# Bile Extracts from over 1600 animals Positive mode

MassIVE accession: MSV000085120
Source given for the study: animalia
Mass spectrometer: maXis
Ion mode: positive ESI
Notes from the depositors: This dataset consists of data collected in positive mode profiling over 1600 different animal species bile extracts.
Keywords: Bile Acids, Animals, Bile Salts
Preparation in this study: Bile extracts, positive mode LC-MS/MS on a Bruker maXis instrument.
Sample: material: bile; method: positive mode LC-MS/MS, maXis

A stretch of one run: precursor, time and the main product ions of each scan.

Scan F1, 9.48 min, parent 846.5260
strong (>30%): 146.980 184.073 595.474 596.467 719.464 778.546 779.536
medium (5-30%): 573.478 596.400 597.479 663.502 665.501 667.532 720.458 721.465 780.552 790.505 791.529

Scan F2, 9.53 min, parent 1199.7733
strong (>30%): 778.534 1199.779
medium (5-30%): 184.074 336.388 561.482 719.458 725.555 769.453 769.491 778.473 779.414 779.557 802.502 802.543 803.541 828.547 960.438 1197.741

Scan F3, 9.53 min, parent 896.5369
strong (>30%): 146.983 645.489 646.485 769.480 770.463 828.550 829.557
medium (5-30%): 164.993 184.071 226.954 623.497 624.505 769.376 826.482 826.581 826.638 828.355 830.564

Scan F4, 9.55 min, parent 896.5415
strong (>30%): 146.980 645.483 646.476 769.489 828.547
medium (5-30%): 158.965 226.949 623.515 624.505 647.465 647.508 769.397 770.424 770.479 826.545 828.435 829.552 830.551

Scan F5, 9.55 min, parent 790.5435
strong (>30%): 146.981 184.072
medium (5-30%): 542.489 585.503 607.494 731.444 731.501 732.491
weak (<5%): 164.008 185.079 586.493 595.471 607.397 608.473 649.499 732.428 733.483 778.542

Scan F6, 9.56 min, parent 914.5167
strong (>30%): 146.981 595.462 719.457 778.532 779.534
medium (5-30%): 147.986 164.994 573.471 574.494 596.466 597.483 720.450 721.470 778.370 778.430 779.435 780.512 780.549

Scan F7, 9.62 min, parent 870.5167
strong (>30%): 146.981 619.470 620.461 743.460 802.534 803.548
medium (5-30%): 294.942 597.484 619.357 621.450 693.446 744.471 745.448 802.456 803.487 804.541 806.595 828.518

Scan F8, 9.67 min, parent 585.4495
strong (>30%): 585.448
medium (5-30%): 511.369 512.368 524.412 529.393
weak (<5%): 156.109 212.063 232.097 239.115 365.216 527.250 530.386 583.401

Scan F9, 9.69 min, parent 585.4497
strong (>30%): 585.448
medium (5-30%): 184.879 216.105 301.176 333.169 511.368 512.343 528.443 529.382 583.435 583.469
weak (<5%): 114.056 257.144 516.411

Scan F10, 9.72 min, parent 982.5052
strong (>30%): 146.981 719.449 778.533 779.541
medium (5-30%): 158.962 226.951 573.418 595.459 596.467 597.496 645.455 720.459 769.454 780.450 780.507 780.555 802.523 857.577

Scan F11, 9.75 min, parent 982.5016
strong (>30%): 146.984 595.464 719.462 778.534 779.534
medium (5-30%): 158.967 226.950 326.069 573.472 596.463 619.452 645.485 720.466 721.478 778.396 780.463 780.546 846.519

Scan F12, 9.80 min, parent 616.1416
strong (>30%): 616.141
medium (5-30%): 301.060 356.074 357.069 358.069
weak (<5%): 167.053 168.058 239.098 241.094 285.015 286.015 287.008 299.060 300.062 302.060 359.066 420.986 421.978

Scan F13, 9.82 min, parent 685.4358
strong (>30%): 685.434

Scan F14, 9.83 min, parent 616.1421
strong (>30%): 616.143
medium (5-30%): 168.052 239.095 240.092 241.093 286.021 287.000 300.065 301.055 355.071 356.075 357.066 358.064 359.072 421.993
weak (<5%): 242.090 358.020 420.994

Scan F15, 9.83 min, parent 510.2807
strong (>30%): 510.281
medium (5-30%): 283.258
weak (<5%): 256.267 297.244 507.371 507.433 508.285 508.541

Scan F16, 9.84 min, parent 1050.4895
strong (>30%): 778.541 779.538
medium (5-30%): 146.980 226.955 573.492 595.481 645.475 685.434 719.308 719.463 720.478 780.448 780.529 790.537 802.473 828.587 848.538 857.595

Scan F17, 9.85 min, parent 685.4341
strong (>30%): 685.435

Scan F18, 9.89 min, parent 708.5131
strong (>30%): 495.267 551.333 552.331 607.392 663.448
medium (5-30%): 184.072 439.205 440.213 495.204 496.271 497.255 510.287 551.234 553.324 608.403 609.379 663.387 664.462

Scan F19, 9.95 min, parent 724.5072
strong (>30%): 685.430 686.434
medium (5-30%): 588.528 589.530 687.434
weak (<5%): 542.489 666.488

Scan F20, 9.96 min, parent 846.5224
strong (>30%): 146.981 595.467 596.477 719.459 720.472 778.544 779.542
medium (5-30%): 158.965 216.919 573.401 573.497 574.470 574.503 596.406 597.447 721.471 778.432 780.546

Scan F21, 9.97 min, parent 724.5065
strong (>30%): 685.435 686.434
medium (5-30%): 588.529 589.536
weak (<5%): 542.487 590.533 666.487 687.440

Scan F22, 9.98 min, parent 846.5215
strong (>30%): 146.982 595.471 596.476 719.458 778.538 779.546
medium (5-30%): 184.074 510.272 573.421 573.489 574.484 595.369 595.422 597.493 720.471 721.466 780.535
weak (<5%): 575.486

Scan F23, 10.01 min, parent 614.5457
strong (>30%): 614.546
medium (5-30%): 264.271
weak (<5%): 167.056 168.064 169.056 226.039 252.268 285.000 286.015 299.031 299.068 301.058 358.072 418.982 420.980 552.388 612.481 612.536

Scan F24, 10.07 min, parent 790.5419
strong (>30%): 146.984 184.073
medium (5-30%): 158.962 164.008 226.950 585.501 607.470 607.514 608.470 647.501 648.513 666.475 719.474 731.430 731.494 732.449 732.509 790.541

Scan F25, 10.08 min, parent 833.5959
strong (>30%): 146.982 184.073
medium (5-30%): 147.985 164.991 226.950 494.294 627.531 646.431 646.490 647.485 649.513 650.520 719.461 773.509 774.519 829.556 830.572 833.602

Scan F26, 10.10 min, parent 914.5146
strong (>30%): 146.982 595.469 719.470 778.533 779.539
medium (5-30%): 158.965 164.995 226.958 573.492 574.501 588.533 596.459 596.492 719.357 719.407 720.443 720.475 780.545

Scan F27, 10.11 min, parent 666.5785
strong (>30%): 311.295 666.577
medium (5-30%): 153.052 226.951 253.113 284.996 551.334 663.478 663.554
weak (<5%): 158.961 238.090 278.292 312.292 460.855 494.273 597.491 602.402 664.564

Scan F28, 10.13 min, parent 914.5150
strong (>30%): 146.981 595.477 719.468 778.535 779.534
medium (5-30%): 226.952 465.259 573.490 574.493 596.422 596.474 720.445 720.485 721.475 778.393 779.411 780.536 781.504

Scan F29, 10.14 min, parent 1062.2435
strong (>30%): 1062.246
medium (5-30%): 146.980 226.956 299.063 301.058 355.075 356.079 357.070 359.036 360.039 371.085 371.098 372.100 373.100 430.084 447.119 778.546 790.552

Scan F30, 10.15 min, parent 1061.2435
strong (>30%): 355.068 1061.241
medium (5-30%): 299.061 300.062 301.061 356.068 357.068 359.001 359.031 360.031 371.098 372.100 373.090 374.104 429.071 429.094 430.078 778.544
